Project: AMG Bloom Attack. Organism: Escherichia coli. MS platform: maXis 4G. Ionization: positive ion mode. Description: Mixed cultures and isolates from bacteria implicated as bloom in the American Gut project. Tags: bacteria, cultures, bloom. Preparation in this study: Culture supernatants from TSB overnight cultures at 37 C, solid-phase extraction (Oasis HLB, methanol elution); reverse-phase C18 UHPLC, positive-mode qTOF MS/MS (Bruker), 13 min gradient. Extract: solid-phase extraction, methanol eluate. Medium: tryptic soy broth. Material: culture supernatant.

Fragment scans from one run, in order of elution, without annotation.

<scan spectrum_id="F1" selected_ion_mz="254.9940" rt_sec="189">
<mass_to_charge>254.9948 236.9883 228.0112 227.0079 209.0045 182.0214 182.0021 181.0174 155.0137 154.0142</mass_to_charge>
<rel_int>100.0 14.9 13.3 94.3 31.9 11.2 5.4 89.5 4.8 25.2</rel_int>
</scan>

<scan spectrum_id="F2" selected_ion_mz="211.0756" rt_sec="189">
<mass_to_charge>211.0751 192.0774 183.0884 182.0506 155.0311 154.0238 127.0451 114.0531 98.0274 86.0667</mass_to_charge>
<rel_int>100.0 6.9 9.2 2.3 1.9 7.5 2.3 3.3 6.8 21.0</rel_int>
</scan>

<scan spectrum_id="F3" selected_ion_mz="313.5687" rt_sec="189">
<mass_to_charge>302.0383 301.0342 274.0517 273.0474 205.9905 187.9856 178.0034 159.9991 116.0327 86.0682</mass_to_charge>
<rel_int>10.0 60.8 13.7 100.0 50.8 10.3 77.0 18.2 75.3 20.7</rel_int>
</scan>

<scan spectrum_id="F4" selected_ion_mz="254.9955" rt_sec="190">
<mass_to_charge>254.9950 236.9873 228.0128 227.0055 209.0002 182.0237 182.0025 181.0189 154.0143 147.0445</mass_to_charge>
<rel_int>100.0 11.3 16.7 58.0 13.9 7.6 14.0 54.4 25.3 7.9</rel_int>
</scan>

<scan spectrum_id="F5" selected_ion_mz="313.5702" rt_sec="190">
<mass_to_charge>302.0369 301.0350 274.0481 273.0484 205.9902 200.1021 178.0056 160.0007 116.0334 86.0683</mass_to_charge>
<rel_int>7.7 79.7 11.7 100.0 32.1 9.1 46.5 10.8 92.3 28.7</rel_int>
</scan>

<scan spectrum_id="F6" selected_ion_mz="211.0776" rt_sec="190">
<mass_to_charge>211.0776 183.0900 164.0535 155.0323 154.0245 153.0160 138.0825 128.0209 98.0288 86.0686</mass_to_charge>
<rel_int>100.0 2.5 2.4 2.6 10.3 3.1 8.2 2.8 13.0 13.0</rel_int>
</scan>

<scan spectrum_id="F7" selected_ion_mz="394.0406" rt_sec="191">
<mass_to_charge>394.0428 392.1057 334.0383 316.0315 304.0390 292.0433 180.0250 168.0264 156.0311 103.0069</mass_to_charge>
<rel_int>70.0 39.5 100.0 37.9 60.6 32.5 33.9 33.8 26.9 26.2</rel_int>
</scan>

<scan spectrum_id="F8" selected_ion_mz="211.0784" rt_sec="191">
<mass_to_charge>211.0784 183.0928 177.9952 154.0282 138.0863 114.0564 98.0287 94.0333 89.0296 86.0691</mass_to_charge>
<rel_int>100.0 6.6 2.0 7.4 2.9 4.8 5.3 2.0 1.7 27.8</rel_int>
</scan>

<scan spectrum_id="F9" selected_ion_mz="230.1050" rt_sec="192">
<mass_to_charge>230.1042 184.1133 181.0397 133.0645 132.0608 99.0493 86.0691</mass_to_charge>
<rel_int>7.7 10.0 4.2 8.1 100.0 16.4 59.1</rel_int>
</scan>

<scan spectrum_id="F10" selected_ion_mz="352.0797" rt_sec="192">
<mass_to_charge>352.0792 236.0422 235.0362 207.0463 194.0583 180.0646 179.0637 123.0172</mass_to_charge>
<rel_int>53.0 9.6 100.0 4.6 4.1 4.5 65.9 10.0</rel_int>
</scan>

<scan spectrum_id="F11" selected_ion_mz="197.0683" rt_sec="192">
<mass_to_charge>197.0688 173.9998 169.0809 155.0335 154.0253 151.0812 141.0780 124.0707 98.0277 83.9036</mass_to_charge>
<rel_int>100.0 2.3 14.1 2.1 11.7 2.0 2.0 5.5 5.5 2.2</rel_int>
</scan>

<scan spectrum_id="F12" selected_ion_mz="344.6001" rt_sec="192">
<mass_to_charge>250.0850 249.0834 244.0528 227.0299 221.0979 209.0823 193.1120 153.0548 147.0316 130.0115</mass_to_charge>
<rel_int>11.0 100.0 10.2 16.4 29.5 13.5 20.3 33.5 23.5 12.7</rel_int>
</scan>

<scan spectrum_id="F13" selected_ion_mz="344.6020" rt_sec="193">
<mass_to_charge>250.0867 249.0876 244.0575 227.0336 221.1014 209.0836 193.1108 153.0570 147.0305 84.0171</mass_to_charge>
<rel_int>30.1 100.0 21.3 13.6 34.6 24.6 29.1 22.9 13.8 15.1</rel_int>
</scan>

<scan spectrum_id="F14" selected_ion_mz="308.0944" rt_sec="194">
<mass_to_charge>183.0269 182.0267 165.0059 146.9972 136.0347 127.0718 123.0076</mass_to_charge>
<rel_int>4.5 100.0 33.1 4.2 73.3 7.5 8.2</rel_int>
</scan>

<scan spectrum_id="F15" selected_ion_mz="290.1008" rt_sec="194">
<mass_to_charge>290.1011 249.0679 248.0661 247.0570 205.0228 204.0169 177.0359 176.0291 148.0420 110.0365</mass_to_charge>
<rel_int>100.0 7.0 60.2 9.1 8.8 7.9 3.9 6.7 10.9 4.4</rel_int>
</scan>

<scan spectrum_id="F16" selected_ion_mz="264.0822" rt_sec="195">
<mass_to_charge>167.0401 166.0376 121.0477 120.0448 99.0493</mass_to_charge>
<rel_int>10.8 95.9 6.3 100.0 9.3</rel_int>
</scan>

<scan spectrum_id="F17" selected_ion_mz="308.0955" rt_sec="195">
<mass_to_charge>306.1190 306.0878 217.0772 216.0103 183.0330 182.0281 165.0085 136.0353 123.0064 120.0454</mass_to_charge>
<rel_int>9.9 14.7 9.7 18.6 12.7 100.0 39.8 73.7 20.6 12.5</rel_int>
</scan>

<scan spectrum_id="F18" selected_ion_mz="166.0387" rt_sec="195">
<mass_to_charge>166.0368 123.0566 121.0479 120.0452 111.0825 103.0236 96.0528 95.0599 84.9324 82.0422</mass_to_charge>
<rel_int>10.2 8.1 7.2 100.0 12.2 13.0 11.3 10.7 7.6 16.0</rel_int>
</scan>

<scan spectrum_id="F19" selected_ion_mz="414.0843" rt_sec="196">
<mass_to_charge>414.0826 387.0990 386.0963 368.0923 215.0219 188.0168 182.0653 172.0836 169.0276 130.0271</mass_to_charge>
<rel_int>100.0 21.0 40.0 33.7 19.9 31.1 26.8 32.0 37.0 31.6</rel_int>
</scan>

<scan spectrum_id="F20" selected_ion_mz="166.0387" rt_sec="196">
<mass_to_charge>147.0491 139.0853 138.0882 137.0660 122.0471 120.0449 111.0830 96.0525 84.9349 82.0406</mass_to_charge>
<rel_int>10.2 13.6 37.8 8.4 23.3 100.0 38.9 23.5 12.7 33.9</rel_int>
</scan>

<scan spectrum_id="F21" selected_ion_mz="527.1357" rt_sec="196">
<mass_to_charge>300.0573 299.0538 272.0686 271.0662 229.0893 201.0160 200.0131 172.0264</mass_to_charge>
<rel_int>7.9 34.8 6.7 34.1 21.8 13.1 100.0 12.2</rel_int>
</scan>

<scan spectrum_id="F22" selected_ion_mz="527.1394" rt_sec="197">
<mass_to_charge>300.0558 299.0545 272.0715 271.0673 230.0897 229.0894 201.0166 200.0146 172.0267</mass_to_charge>
<rel_int>9.8 40.7 7.4 28.7 4.6 25.0 11.4 100.0 14.7</rel_int>
</scan>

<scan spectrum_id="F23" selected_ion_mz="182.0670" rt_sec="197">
<mass_to_charge>182.0666 164.0259 153.0963 150.0076 139.0480 136.0730 136.0375 126.0186 94.0346 80.0251</mass_to_charge>
<rel_int>100.0 7.1 12.5 4.5 6.6 35.3 4.1 9.4 5.4 25.5</rel_int>
</scan>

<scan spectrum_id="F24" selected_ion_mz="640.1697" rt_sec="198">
<mass_to_charge>412.0840 326.1164 315.0582 288.0746 287.0703 220.0097 211.0861 192.0231 183.0992 174.0175</mass_to_charge>
<rel_int>53.3 75.5 34.3 13.8 100.0 48.7 34.1 54.6 33.7 15.9</rel_int>
</scan>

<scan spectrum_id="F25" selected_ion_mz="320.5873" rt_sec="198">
<mass_to_charge>316.0554 315.0595 287.0703 274.0468 256.1192 220.0095 192.0219 166.0064 147.0135 116.0376</mass_to_charge>
<rel_int>17.6 47.3 100.0 14.4 29.2 49.5 61.0 33.7 12.5 77.3</rel_int>
</scan>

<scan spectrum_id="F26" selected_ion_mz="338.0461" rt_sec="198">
<mass_to_charge>338.0428 321.0482 320.0401 305.0227 275.0489 274.0461 268.0576 246.0581 144.0079 130.0290</mass_to_charge>
<rel_int>19.1 10.2 100.0 13.6 10.1 55.0 9.7 9.2 10.5 21.6</rel_int>
</scan>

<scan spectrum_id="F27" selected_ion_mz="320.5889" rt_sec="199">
<mass_to_charge>316.0696 315.0574 288.0772 287.0710 220.0152 193.0316 192.0242 147.0150 116.0376 86.0730</mass_to_charge>
<rel_int>14.6 55.0 17.0 100.0 43.4 13.1 46.1 11.6 100.0 45.6</rel_int>
</scan>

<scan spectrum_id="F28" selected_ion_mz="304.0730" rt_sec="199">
<mass_to_charge>304.0703 287.0667 286.0689 258.0830 234.0895 231.0257 230.0176 209.1128 188.0937 171.0217</mass_to_charge>
<rel_int>31.7 12.5 86.4 28.1 16.6 17.1 100.0 15.6 23.0 22.9</rel_int>
</scan>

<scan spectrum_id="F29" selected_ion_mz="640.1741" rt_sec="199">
<mass_to_charge>412.0906 360.0912 326.1200 315.0603 287.0742 220.0118 211.0876 202.0059 192.0260 183.1007</mass_to_charge>
<rel_int>46.1 22.7 67.5 46.1 100.0 55.7 43.1 16.9 62.2 39.4</rel_int>
</scan>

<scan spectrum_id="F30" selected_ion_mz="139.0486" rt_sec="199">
<mass_to_charge>139.0484 124.0304 122.0457 121.0407 121.0145 120.0055 109.0437 96.0382 94.0401 93.0226</mass_to_charge>
<rel_int>100.0 3.5 2.0 33.8 3.1 1.9 11.6 2.7 2.7 2.0</rel_int>
</scan>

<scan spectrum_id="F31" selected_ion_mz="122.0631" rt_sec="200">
<mass_to_charge>122.0614 106.0441 105.0402 103.0274 95.0188 91.0283 79.0316</mass_to_charge>
<rel_int>20.0 6.8 100.0 14.5 5.3 8.0 4.9</rel_int>
</scan>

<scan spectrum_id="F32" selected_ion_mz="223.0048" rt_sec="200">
<mass_to_charge>223.0076 208.9575 206.9856 190.9458 178.9129 150.9825 148.9204 138.0172 137.0332 136.0682</mass_to_charge>
<rel_int>67.5 100.0 32.4 51.7 25.8 45.7 19.2 19.2 19.2 18.5</rel_int>
</scan>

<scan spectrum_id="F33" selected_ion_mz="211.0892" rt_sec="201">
<mass_to_charge>211.0887 183.1014 169.0307 155.1170 154.0325 138.0931 114.0580 102.9449 98.0329 86.0728</mass_to_charge>
<rel_int>100.0 5.9 2.2 1.1 2.1 2.7 2.8 1.0 5.1 15.2</rel_int>
</scan>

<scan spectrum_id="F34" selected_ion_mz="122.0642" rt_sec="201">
<mass_to_charge>122.0649 105.0413</mass_to_charge>
<rel_int>11.4 100.0</rel_int>
</scan>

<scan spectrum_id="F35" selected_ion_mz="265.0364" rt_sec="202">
<mass_to_charge>265.0383 223.1199 178.1072 176.0359 170.0279 151.0506 147.0769 138.0448 125.9919 120.0481</mass_to_charge>
<rel_int>100.0 8.4 8.8 10.3 6.9 6.7 8.4 10.7 8.4 16.2</rel_int>
</scan>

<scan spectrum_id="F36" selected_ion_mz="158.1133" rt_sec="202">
<mass_to_charge>158.1115 148.0670 142.0427 140.0363 108.9334 102.0644</mass_to_charge>
<rel_int>100.0 8.1 10.2 8.8 10.2 7.1</rel_int>
</scan>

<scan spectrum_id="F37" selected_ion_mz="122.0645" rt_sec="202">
<mass_to_charge>122.0641 105.0425 103.0275</mass_to_charge>
<rel_int>20.0 100.0 4.2</rel_int>
</scan>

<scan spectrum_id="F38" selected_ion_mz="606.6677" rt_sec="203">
<mass_to_charge>365.1290 344.0963 337.1382 231.0603 230.0565 217.0772 183.1023 155.0423 154.0828 136.0407</mass_to_charge>
<rel_int>19.3 17.0 21.0 15.1 100.0 18.2 13.4 20.9 14.8 70.8</rel_int>
</scan>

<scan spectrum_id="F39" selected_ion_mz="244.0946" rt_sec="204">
<mass_to_charge>219.9689 198.1030 188.9581 172.0687 154.0356 152.0663 132.0664 113.0283 86.0749 85.0430</mass_to_charge>
<rel_int>10.2 21.1 9.6 8.5 38.9 10.2 21.6 21.1 100.0 21.1</rel_int>
</scan>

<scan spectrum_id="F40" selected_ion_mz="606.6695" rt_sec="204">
<mass_to_charge>583.1765 365.1321 344.0948 337.1429 231.0573 230.0563 217.0806 155.0437 154.0841 136.0419</mass_to_charge>
<rel_int>17.7 25.0 25.3 18.8 19.0 100.0 19.7 20.0 29.0 85.0</rel_int>
</scan>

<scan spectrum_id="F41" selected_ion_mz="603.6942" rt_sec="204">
<mass_to_charge>583.1856 365.1290 344.0966 337.1376 230.0579 217.0806 182.0725 155.0409 154.0836 136.0418</mass_to_charge>
<rel_int>19.9 26.1 31.5 16.3 100.0 17.0 18.6 23.0 23.7 37.2</rel_int>
</scan>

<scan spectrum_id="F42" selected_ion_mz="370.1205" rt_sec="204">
<mass_to_charge>302.0578 301.0559 274.0699 273.0693 229.0991 206.0063 183.1055 178.0180 160.0117 86.0744</mass_to_charge>
<rel_int>14.5 71.6 11.9 100.0 73.8 32.9 12.7 44.8 11.0 16.5</rel_int>
</scan>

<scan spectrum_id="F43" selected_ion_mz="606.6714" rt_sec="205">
<mass_to_charge>583.1785 365.1279 344.1014 231.0568 230.0578 229.0973 155.0446 154.0803 136.0402 116.0407</mass_to_charge>
<rel_int>20.5 18.1 30.1 22.9 100.0 24.8 30.1 18.5 38.6 27.2</rel_int>
</scan>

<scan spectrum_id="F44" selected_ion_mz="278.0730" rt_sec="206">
<mass_to_charge>232.0775 166.0482 121.0535 120.0516 103.0282 85.0431</mass_to_charge>
<rel_int>5.1 31.4 6.1 100.0 4.8 12.2</rel_int>
</scan>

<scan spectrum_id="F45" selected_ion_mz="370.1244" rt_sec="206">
<mass_to_charge>302.0636 301.0600 274.0737 273.0719 229.1016 211.0938 206.0085 183.1067 178.0195 86.0746</mass_to_charge>
<rel_int>8.2 68.9 14.2 100.0 73.9 9.7 37.5 17.2 48.4 12.7</rel_int>
</scan>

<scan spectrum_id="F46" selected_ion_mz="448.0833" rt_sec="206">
<mass_to_charge>448.0843 420.0955 319.0728 317.0401 189.0314 188.0269 169.0345 168.0429 146.0262 118.0367</mass_to_charge>
<rel_int>46.6 21.8 14.4 13.1 15.8 100.0 14.4 20.8 42.2 19.3</rel_int>
</scan>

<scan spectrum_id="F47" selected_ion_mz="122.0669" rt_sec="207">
<mass_to_charge>122.0677 105.0443 105.0147 103.0307 80.0368</mass_to_charge>
<rel_int>28.9 100.0 6.1 4.3 4.9</rel_int>
</scan>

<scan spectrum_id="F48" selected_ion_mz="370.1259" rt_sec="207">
<mass_to_charge>302.0631 301.0588 274.0815 273.0723 229.1019 211.0942 206.0090 183.1076 178.0204 86.0760</mass_to_charge>
<rel_int>15.7 83.5 13.8 100.0 71.6 13.1 27.3 12.6 54.5 15.8</rel_int>
</scan>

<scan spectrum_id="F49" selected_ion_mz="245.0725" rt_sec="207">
<mass_to_charge>245.0758 202.0929 201.0879 160.0167 159.0546 154.0361 145.0410 132.0700 131.0205 120.0515</mass_to_charge>
<rel_int>100.0 28.9 31.2 18.3 56.9 37.2 32.6 17.9 28.0 67.0</rel_int>
</scan>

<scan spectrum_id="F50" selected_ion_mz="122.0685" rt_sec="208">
<mass_to_charge>122.0686 107.0549 106.0473 105.0456 103.9837 103.0274</mass_to_charge>
<rel_int>28.0 4.5 9.4 100.0 4.0 5.0</rel_int>
</scan>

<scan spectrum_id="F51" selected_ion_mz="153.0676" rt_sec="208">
<mass_to_charge>153.0670 140.9459 135.0567 133.0471 123.0631 115.9773 109.0598 109.0280 97.9685 85.0530</mass_to_charge>
<rel_int>100.0 6.9 42.0 9.0 39.1 6.6 12.2 7.2 11.7 8.2</rel_int>
</scan>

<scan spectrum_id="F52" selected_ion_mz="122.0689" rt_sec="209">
<mass_to_charge>122.0692 106.0492 105.0466 79.0352</mass_to_charge>
<rel_int>14.5 10.1 100.0 4.7</rel_int>
</scan>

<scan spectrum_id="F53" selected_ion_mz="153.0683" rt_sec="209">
<mass_to_charge>153.0691 151.0373 149.0171 135.0616 128.0839 123.0647 115.9720 111.0550 97.9683 94.0443</mass_to_charge>
<rel_int>100.0 5.4 5.1 28.1 5.1 27.2 6.5 10.2 12.9 5.1</rel_int>
</scan>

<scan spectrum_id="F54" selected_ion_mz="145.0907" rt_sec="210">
<mass_to_charge>145.0896 127.0099 121.9914 109.0804 103.9791 103.0526 97.0412 89.0393 83.0275 75.0248</mass_to_charge>
<rel_int>100.0 5.3 9.0 14.5 5.5 47.1 5.7 80.9 5.0 17.0</rel_int>
</scan>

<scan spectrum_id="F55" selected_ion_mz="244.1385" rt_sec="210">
<mass_to_charge>233.0831 213.9915 198.1550 154.0439 127.0803 120.0551 118.0593 99.0318 98.0381 97.0419</mass_to_charge>
<rel_int>9.7 7.1 7.1 13.5 16.4 43.0 100.0 7.8 7.6 7.1</rel_int>
</scan>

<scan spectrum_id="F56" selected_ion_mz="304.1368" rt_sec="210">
<mass_to_charge>304.1377 302.1194 276.1537 261.0938 248.0859 208.0995 206.0888 205.0452 190.0576 168.0146</mass_to_charge>
<rel_int>100.0 6.3 9.5 18.4 21.7 20.9 8.0 6.3 8.0 7.6</rel_int>
</scan>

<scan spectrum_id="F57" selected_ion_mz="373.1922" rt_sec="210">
<mass_to_charge>373.1920 356.1882 355.1882 245.0990 239.1301 227.1317 213.1234 172.0816 133.0726 107.0625</mass_to_charge>
<rel_int>31.4 29.1 100.0 11.1 17.2 7.7 8.4 8.2 9.1 9.0</rel_int>
</scan>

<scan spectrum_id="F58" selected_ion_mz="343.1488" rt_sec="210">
<mass_to_charge>336.0845 335.0760 240.1807 240.0258 222.0219 184.0948 132.0702 118.0583 116.0449 86.0759</mass_to_charge>
<rel_int>28.1 64.8 100.0 26.9 25.1 36.4 35.5 83.2 25.4 52.3</rel_int>
</scan>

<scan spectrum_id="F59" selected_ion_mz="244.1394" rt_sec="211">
<mass_to_charge>244.1403 234.0802 233.0789 202.0733 156.0324 127.0824 121.0553 120.0538 118.0607 91.0370</mass_to_charge>
<rel_int>16.6 31.1 25.9 17.6 19.7 50.8 23.8 35.2 100.0 16.6</rel_int>
</scan>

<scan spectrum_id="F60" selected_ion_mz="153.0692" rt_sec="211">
<mass_to_charge>153.0684 140.0186 137.9943 135.0618 123.0652 121.0522 114.0145 110.0365 108.0149 101.0084</mass_to_charge>
<rel_int>100.0 6.7 14.3 25.4 17.2 5.9 6.3 5.9 6.5 6.3</rel_int>
</scan>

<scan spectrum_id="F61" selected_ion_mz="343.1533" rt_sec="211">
<mass_to_charge>335.0779 268.0157 241.1860 240.1820 212.0987 184.0955 132.0727 118.0615 116.0462 86.0789</mass_to_charge>
<rel_int>20.4 10.5 12.9 100.0 9.6 17.0 22.0 22.2 40.3 15.9</rel_int>
</scan>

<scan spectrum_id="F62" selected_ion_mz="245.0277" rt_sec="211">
<mass_to_charge>245.0287 205.0759 193.0789 181.0596 154.0428 148.9651 121.0591 120.0565 118.0600 98.0390</mass_to_charge>
<rel_int>100.0 4.1 3.8 9.4 12.2 4.6 3.7 21.7 12.7 3.4</rel_int>
</scan>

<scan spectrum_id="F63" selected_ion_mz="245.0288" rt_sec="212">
<mass_to_charge>245.0307 222.1053 222.0718 217.0940 183.0448 181.0609 165.0245 120.0568 118.0597 105.0539</mass_to_charge>
<rel_int>100.0 14.5 13.4 13.8 10.3 13.4 13.4 66.9 11.0 10.7</rel_int>
</scan>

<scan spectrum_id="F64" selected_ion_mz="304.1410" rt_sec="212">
<mass_to_charge>304.1418 275.1116 249.0893 248.0913 219.0542 218.0510 191.0258 190.0568 162.0696 148.0199</mass_to_charge>
<rel_int>100.0 6.4 6.3 61.3 9.9 13.5 4.5 16.6 7.9 4.5</rel_int>
</scan>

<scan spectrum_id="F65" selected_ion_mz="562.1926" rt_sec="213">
<mass_to_charge>345.1166 344.1143 312.1315 250.1131 249.1095 227.0569 221.1202 193.1320 120.0570 118.0625</mass_to_charge>
<rel_int>16.4 43.8 15.1 16.8 100.0 19.8 21.9 17.0 22.1 15.1</rel_int>
</scan>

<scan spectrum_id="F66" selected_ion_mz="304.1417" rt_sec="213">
<mass_to_charge>304.1414 248.0924 237.0586 219.0586 218.0535 191.0683 190.0598 176.0399 130.0370 97.0425</mass_to_charge>
<rel_int>100.0 54.3 6.0 7.7 5.3 9.4 6.3 9.0 5.4 5.4</rel_int>
</scan>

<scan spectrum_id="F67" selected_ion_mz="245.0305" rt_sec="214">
<mass_to_charge>245.0295 232.0655 217.0858 189.0673 181.1464 155.0410 154.0424 137.0424 120.0563 86.0789</mass_to_charge>
<rel_int>22.8 32.5 23.6 44.7 22.8 32.5 52.0 24.4 100.0 30.9</rel_int>
</scan>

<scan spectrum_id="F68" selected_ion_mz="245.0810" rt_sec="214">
<mass_to_charge>245.0815 200.0455 185.0477 156.0580 154.0440 130.9764 130.0406 126.0555 120.0577 120.0209</mass_to_charge>
<rel_int>100.0 16.5 14.0 12.7 36.0 15.3 13.1 13.6 72.9 14.8</rel_int>
</scan>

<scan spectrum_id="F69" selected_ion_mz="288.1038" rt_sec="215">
<mass_to_charge>251.1066 245.0450 242.1048 241.0894 200.0608 199.0468 186.0548 172.0764 116.0473 110.0492</mass_to_charge>
<rel_int>31.7 36.0 98.9 22.6 34.9 43.5 100.0 52.7 29.0 52.1</rel_int>
</scan>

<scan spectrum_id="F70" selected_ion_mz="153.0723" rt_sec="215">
<mass_to_charge>153.0711 136.0685 135.0641 135.0324 131.0181 123.0680 110.0585 110.0391 95.0257 84.0253</mass_to_charge>
<rel_int>100.0 4.9 19.6 11.8 6.1 38.3 6.9 19.6 7.8 3.7</rel_int>
</scan>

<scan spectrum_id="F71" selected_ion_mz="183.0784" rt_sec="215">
<mass_to_charge>183.0780 177.9468 164.0405 159.9335 155.0887 154.1083 140.0417 114.0719 99.9266 97.0833</mass_to_charge>
<rel_int>100.0 32.3 30.3 35.3 91.9 58.6 39.4 31.3 34.3 30.3</rel_int>
</scan>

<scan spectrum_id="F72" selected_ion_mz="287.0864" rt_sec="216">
<mass_to_charge>287.0859 251.1047 245.0418 242.1052 215.0438 178.0979 171.0560 144.0535 116.0468 86.0762</mass_to_charge>
<rel_int>100.0 4.0 6.9 3.7 3.6 3.4 3.3 5.4 11.0 3.3</rel_int>
</scan>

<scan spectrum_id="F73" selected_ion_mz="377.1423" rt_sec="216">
<mass_to_charge>315.0821 287.1006 229.1115 220.0308 192.0428 184.1009 166.0556 148.0474 120.0586 86.0793</mass_to_charge>
<rel_int>17.9 30.9 22.2 17.0 19.2 21.5 76.6 20.6 100.0 11.6</rel_int>
</scan>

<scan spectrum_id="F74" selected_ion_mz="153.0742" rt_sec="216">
<mass_to_charge>153.0727 151.0095 135.0665 133.9053 124.0081 123.0678 122.0582 121.0526 94.0482</mass_to_charge>
<rel_int>100.0 6.0 12.5 4.0 7.8 16.1 4.3 3.1 3.4</rel_int>
</scan>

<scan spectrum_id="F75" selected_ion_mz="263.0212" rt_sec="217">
<mass_to_charge>263.0215 261.0707 253.0833 197.0914 166.0553 165.0828 165.0482 155.0542 153.0415 122.0390</mass_to_charge>
<rel_int>100.0 7.7 8.0 8.6 7.7 8.6 8.3 7.7 9.2 7.1</rel_int>
</scan>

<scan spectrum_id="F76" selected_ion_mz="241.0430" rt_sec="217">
<mass_to_charge>211.0280 210.0230 209.0227 153.0417 152.0342</mass_to_charge>
<rel_int>4.9 14.1 100.0 16.9 28.2</rel_int>
</scan>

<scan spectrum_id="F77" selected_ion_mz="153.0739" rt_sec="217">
<mass_to_charge>153.0742 135.0654 135.0479 125.0880 123.0677 122.0594 111.0268 110.0393 109.0279 106.0277</mass_to_charge>
<rel_int>100.0 25.3 4.6 5.1 16.7 10.4 5.3 7.0 4.8 5.8</rel_int>
</scan>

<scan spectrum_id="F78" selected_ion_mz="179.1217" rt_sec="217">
<mass_to_charge>179.1225 166.0415 137.0849 136.0723 133.0486 123.0682 122.0604 121.0550 110.0183 82.0380</mass_to_charge>
<rel_int>100.0 7.0 2.6 7.0 3.9 28.0 19.8 4.7 3.1 2.8</rel_int>
</scan>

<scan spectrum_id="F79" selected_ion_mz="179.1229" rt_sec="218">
<mass_to_charge>179.1224 168.0462 154.0356 153.1115 147.9641 145.0332 124.0728 123.0690 122.0621 110.0628</mass_to_charge>
<rel_int>100.0 2.2 4.0 3.1 2.2 2.5 4.3 21.1 12.2 3.0</rel_int>
</scan>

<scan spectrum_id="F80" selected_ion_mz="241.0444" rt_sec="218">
<mass_to_charge>210.0356 209.0238 208.9341 207.0137 197.0923 164.0744 152.0320 147.0842 141.0459 140.1179</mass_to_charge>
<rel_int>12.2 100.0 6.6 9.4 13.9 9.4 10.5 9.4 10.8 6.6</rel_int>
</scan>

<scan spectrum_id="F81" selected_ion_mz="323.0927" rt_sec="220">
<mass_to_charge>323.0924 317.0544 278.9921 277.0932 276.0908 197.0881 134.0722 131.0667 129.0430 84.9470</mass_to_charge>
<rel_int>100.0 5.6 5.8 7.3 23.2 6.6 6.3 5.3 6.1 6.8</rel_int>
</scan>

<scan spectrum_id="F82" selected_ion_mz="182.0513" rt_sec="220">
<mass_to_charge>182.0508 168.0219 164.0379 163.0809 161.0579 155.0905 155.0219 154.1186 153.1136 115.0200</mass_to_charge>
<rel_int>100.0 7.1 8.0 6.4 12.2 11.5 7.3 11.1 36.1 7.1</rel_int>
</scan>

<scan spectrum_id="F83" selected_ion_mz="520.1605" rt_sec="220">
<mass_to_charge>520.1608 465.1273 464.1225 439.1180 427.1441 250.1232 249.1203 229.1218 137.0522 136.0539</mass_to_charge>
<rel_int>100.0 3.0 11.9 3.4 2.8 4.7 9.6 2.6 3.3 2.6</rel_int>
</scan>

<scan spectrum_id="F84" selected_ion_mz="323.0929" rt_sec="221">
<mass_to_charge>323.0947 321.1496 277.0987 276.1020 248.1062 201.0874 131.0625 116.0510 98.9666 86.0817</mass_to_charge>
<rel_int>100.0 5.3 11.1 39.2 13.9 4.9 10.5 5.5 6.1 4.6</rel_int>
</scan>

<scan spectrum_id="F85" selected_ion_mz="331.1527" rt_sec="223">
<mass_to_charge>285.1544 205.0679 188.0416 176.9626 174.9643 159.0701 146.0376 144.0606 115.0360 98.9688</mass_to_charge>
<rel_int>20.2 42.6 97.3 19.6 30.1 42.8 30.3 24.4 14.3 100.0</rel_int>
</scan>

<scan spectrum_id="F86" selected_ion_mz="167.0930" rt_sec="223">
<mass_to_charge>167.0930 154.0374 152.0352 149.0803 139.0989 138.0703 125.9653 122.0621 99.0389 84.9452</mass_to_charge>
<rel_int>100.0 24.6 12.3 24.2 43.4 12.3 16.0 12.7 13.5 46.7</rel_int>
</scan>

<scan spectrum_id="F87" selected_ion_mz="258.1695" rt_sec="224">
<mass_to_charge>258.1683 212.1711 161.0803 136.0509 132.0833 127.0934 105.0196 86.0823 84.0311 83.0357</mass_to_charge>
<rel_int>12.9 11.1 5.6 5.9 100.0 28.0 6.7 95.9 5.4 6.9</rel_int>
</scan>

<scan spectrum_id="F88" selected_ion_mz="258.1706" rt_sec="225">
<mass_to_charge>258.1715 212.1727 133.0849 132.0834 127.0933 86.0835</mass_to_charge>
<rel_int>4.5 6.9 5.6 100.0 17.1 69.0</rel_int>
</scan>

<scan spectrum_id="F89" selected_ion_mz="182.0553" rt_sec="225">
<mass_to_charge>182.0531 168.0588 166.9982 164.0501 163.1034 153.1183 147.0296 140.0500 138.0488 136.0560</mass_to_charge>
<rel_int>100.0 18.0 17.5 38.8 16.5 38.8 29.1 49.0 39.8 19.4</rel_int>
</scan>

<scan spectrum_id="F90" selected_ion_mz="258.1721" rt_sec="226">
<mass_to_charge>133.0867 132.0835 127.0947 86.0836</mass_to_charge>
<rel_int>7.4 100.0 19.3 61.6</rel_int>
</scan>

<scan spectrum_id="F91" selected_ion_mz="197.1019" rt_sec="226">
<mass_to_charge>197.1018 182.0558 169.1106 154.0732 154.0540 141.1207 124.0988 113.0630 100.0602 98.0482</mass_to_charge>
<rel_int>100.0 3.4 11.9 3.2 8.3 2.9 6.4 2.3 4.1 6.1</rel_int>
</scan>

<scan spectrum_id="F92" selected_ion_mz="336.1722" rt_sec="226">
<mass_to_charge>183.0570 182.0560 165.0334 155.1215 137.0558 136.0566 123.0267 119.0309</mass_to_charge>
<rel_int>7.2 100.0 34.5 5.8 8.0 79.7 15.9 14.9</rel_int>
</scan>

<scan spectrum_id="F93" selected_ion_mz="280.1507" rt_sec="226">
<mass_to_charge>280.1503 247.0808 208.1320 188.0132 166.1113 155.0520 129.0808 120.0574 116.9108 109.0868</mass_to_charge>
<rel_int>100.0 7.0 9.1 6.4 10.2 6.4 7.8 7.2 6.2 7.8</rel_int>
</scan>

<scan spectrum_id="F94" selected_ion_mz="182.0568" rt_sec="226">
<mass_to_charge>182.0583 164.0503 153.1194 150.0654 138.0431 136.0539 123.0724 122.0020 121.0564 90.9291</mass_to_charge>
<rel_int>100.0 22.3 20.9 18.6 28.2 21.4 14.6 17.7 13.2 17.3</rel_int>
</scan>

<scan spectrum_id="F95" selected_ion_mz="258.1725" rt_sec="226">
<mass_to_charge>234.0759 219.0951 212.0928 187.1419 136.0545 133.0905 132.0833 128.0968 127.0941 86.0839</mass_to_charge>
<rel_int>7.6 7.4 6.9 6.2 7.2 8.5 100.0 8.5 44.3 60.9</rel_int>
</scan>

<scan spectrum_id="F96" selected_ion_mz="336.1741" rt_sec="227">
<mass_to_charge>290.1826 183.0650 182.0576 165.0324 155.1234 147.0239 137.0609 136.0574 123.0262 119.0328</mass_to_charge>
<rel_int>5.6 7.3 100.0 24.7 8.8 9.2 8.1 83.9 11.7 5.6</rel_int>
</scan>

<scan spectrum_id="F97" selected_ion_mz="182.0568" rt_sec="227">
<mass_to_charge>182.0568 169.0328 164.0538 155.0966 153.1174 147.0355 135.0768 126.0378 98.9738 86.0884</mass_to_charge>
<rel_int>100.0 32.7 25.0 17.6 43.0 12.3 12.0 15.8 19.0 12.0</rel_int>
</scan>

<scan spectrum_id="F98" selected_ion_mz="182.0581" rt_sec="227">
<mass_to_charge>182.0578 164.0494 163.0638 155.0984 153.1217 141.9454 140.0490 138.0580 127.1068 105.0162</mass_to_charge>
<rel_int>100.0 10.8 14.6 38.0 40.6 10.2 19.3 9.4 12.6 12.0</rel_int>
</scan>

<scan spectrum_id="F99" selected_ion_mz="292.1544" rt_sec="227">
<mass_to_charge>167.0702 166.0666 149.0405 127.0940 121.0677 120.0648</mass_to_charge>
<rel_int>9.4 82.8 5.3 5.8 11.5 100.0</rel_int>
</scan>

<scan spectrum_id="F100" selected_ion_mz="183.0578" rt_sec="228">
<mass_to_charge>183.0585 177.9405 165.0858 164.0527 156.0249 155.0965 152.0794 119.0697 106.0250 105.0195</mass_to_charge>
<rel_int>81.2 5.9 8.5 10.1 5.1 11.5 5.2 5.1 12.0 100.0</rel_int>
</scan>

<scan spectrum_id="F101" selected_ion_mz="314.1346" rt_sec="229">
<mass_to_charge>314.1346 309.0310 303.0910 289.0807 211.1180 191.0352 188.0440 184.0475 169.0513 117.0527</mass_to_charge>
<rel_int>100.0 6.3 8.5 6.1 6.1 6.5 8.3 6.5 6.9 6.3</rel_int>
</scan>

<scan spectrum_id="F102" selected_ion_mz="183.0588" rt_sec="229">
<mass_to_charge>183.0612 164.0520 156.1172 151.0311 131.0457 112.0988 110.9751 106.0229 105.0204 86.0875</mass_to_charge>
<rel_int>41.3 9.7 11.9 14.1 10.5 10.5 9.7 15.2 100.0 12.2</rel_int>
</scan>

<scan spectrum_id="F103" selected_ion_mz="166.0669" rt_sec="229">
<mass_to_charge>163.0429 125.9727 125.0542 123.0693 122.0685 121.0706 120.0655 120.0300 109.0806 102.9567</mass_to_charge>
<rel_int>17.4 21.0 18.8 23.2 17.4 18.1 100.0 19.6 18.8 30.4</rel_int>
</scan>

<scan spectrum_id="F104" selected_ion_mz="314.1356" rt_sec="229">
<mass_to_charge>314.1378 300.8977 291.0886 289.0609 232.9558 225.0799 203.9739 194.1008 167.0369 156.0480</mass_to_charge>
<rel_int>100.0 10.9 9.2 8.8 10.6 8.8 9.5 11.6 9.9 12.7</rel_int>
</scan>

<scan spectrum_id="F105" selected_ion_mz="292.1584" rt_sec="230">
<mass_to_charge>290.1047 263.1053 205.0134 167.0745 166.0671 127.1184 127.0970 121.0735 120.0670</mass_to_charge>
<rel_int>4.6 5.1 4.4 11.3 100.0 4.0 14.7 5.2 84.4</rel_int>
</scan>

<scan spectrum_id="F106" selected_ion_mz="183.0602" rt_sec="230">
<mass_to_charge>183.0592 164.0470 155.1008 155.0493 140.0909 121.0680 106.0240 105.0213 98.9741 86.0866</mass_to_charge>
<rel_int>100.0 25.3 58.0 30.2 24.7 22.8 33.9 54.3 25.9 29.6</rel_int>
</scan>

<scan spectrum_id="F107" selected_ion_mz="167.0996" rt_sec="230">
<mass_to_charge>167.1012 145.0487 143.9781 140.1100 139.1065 125.0544 124.0216 120.9686 103.0405 84.9501</mass_to_charge>
<rel_int>100.0 19.2 28.0 27.6 27.6 35.1 15.4 21.0 15.4 100.0</rel_int>
</scan>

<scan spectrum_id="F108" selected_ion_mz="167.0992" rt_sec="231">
<mass_to_charge>167.0995 140.0803 139.1054 139.0736 125.9737 120.0680 120.0414 109.0649 102.9615 84.9499</mass_to_charge>
<rel_int>100.0 8.8 10.7 7.6 8.2 18.9 9.1 8.2 16.5 10.1</rel_int>
</scan>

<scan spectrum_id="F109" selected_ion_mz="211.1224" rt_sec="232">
<mass_to_charge>211.1224 183.1304 155.1401 154.0538 153.0539 138.1144 127.0734 114.0796 98.0493 86.0858</mass_to_charge>
<rel_int>100.0 7.1 1.6 2.0 1.2 2.8 1.1 2.8 7.3 11.4</rel_int>
</scan>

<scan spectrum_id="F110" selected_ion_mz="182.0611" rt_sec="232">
<mass_to_charge>182.0625 169.0369 165.0901 164.0579 163.0472 155.1023 153.1224 147.0727 123.0792 113.9526</mass_to_charge>
<rel_int>100.0 11.4 20.9 21.3 11.8 10.6 36.6 13.0 22.4 11.8</rel_int>
</scan>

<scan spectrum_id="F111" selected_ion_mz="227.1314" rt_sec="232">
<mass_to_charge>227.1298 212.1051 212.0793 211.1079 195.0825 186.1074 182.0683 181.0781 139.0703 121.0642</mass_to_charge>
<rel_int>100.0 7.9 4.5 5.6 4.2 5.1 3.7 8.0 5.9 11.2</rel_int>
</scan>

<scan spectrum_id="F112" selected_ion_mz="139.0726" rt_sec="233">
<mass_to_charge>139.0717 126.0287 121.0632 120.0427 120.0255 111.0653 110.0678 109.0648 108.0583 80.0355</mass_to_charge>
<rel_int>100.0 4.9 77.4 4.9 3.9 5.2 3.7 27.4 3.7 3.6</rel_int>
</scan>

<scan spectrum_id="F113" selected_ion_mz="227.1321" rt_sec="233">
<mass_to_charge>227.1339 199.1601 197.0921 181.0796 143.0700 141.1054 139.0803 136.9456 135.1046 84.0325</mass_to_charge>
<rel_int>100.0 8.0 6.5 18.8 7.8 6.3 6.3 9.0 7.8 6.3</rel_int>
</scan>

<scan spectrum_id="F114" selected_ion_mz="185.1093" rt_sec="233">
<mass_to_charge>185.1104 181.0280 167.0624 165.1219 163.1145 143.9810 141.0981 112.0991 111.1015 86.0856</mass_to_charge>
<rel_int>100.0 19.8 18.5 23.5 24.1 25.9 18.5 19.8 19.1 25.3</rel_int>
</scan>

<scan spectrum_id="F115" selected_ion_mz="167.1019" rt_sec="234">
<mass_to_charge>167.1010 149.0980 140.1108 139.1085 139.0421 137.0925 125.9730 102.9548 84.9929 84.9494</mass_to_charge>
<rel_int>100.0 17.8 13.8 40.9 11.4 15.4 10.4 14.8 10.4 28.5</rel_int>
</scan>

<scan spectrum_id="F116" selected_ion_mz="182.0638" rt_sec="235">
<mass_to_charge>182.0654 165.0499 164.0630 161.0271 155.1030 153.1205 147.0621 140.0569 84.9509 84.0737</mass_to_charge>
<rel_int>100.0 9.5 10.1 9.8 26.8 11.8 9.8 18.0 10.1 8.8</rel_int>
</scan>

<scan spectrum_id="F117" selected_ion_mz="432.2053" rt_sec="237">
<mass_to_charge>415.1799 300.0879 281.1176 147.0553 135.0689 120.0777 119.0756 107.0751</mass_to_charge>
<rel_int>8.7 6.2 12.3 10.0 39.7 9.2 100.0 9.5</rel_int>
</scan>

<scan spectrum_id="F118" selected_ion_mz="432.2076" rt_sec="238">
<mass_to_charge>415.1859 367.1210 281.1176 135.0699 129.0420 120.0774 119.0758 107.0779 91.0307 83.0406</mass_to_charge>
<rel_int>17.3 4.4 11.8 40.0 5.7 5.8 100.0 9.2 5.2 4.3</rel_int>
</scan>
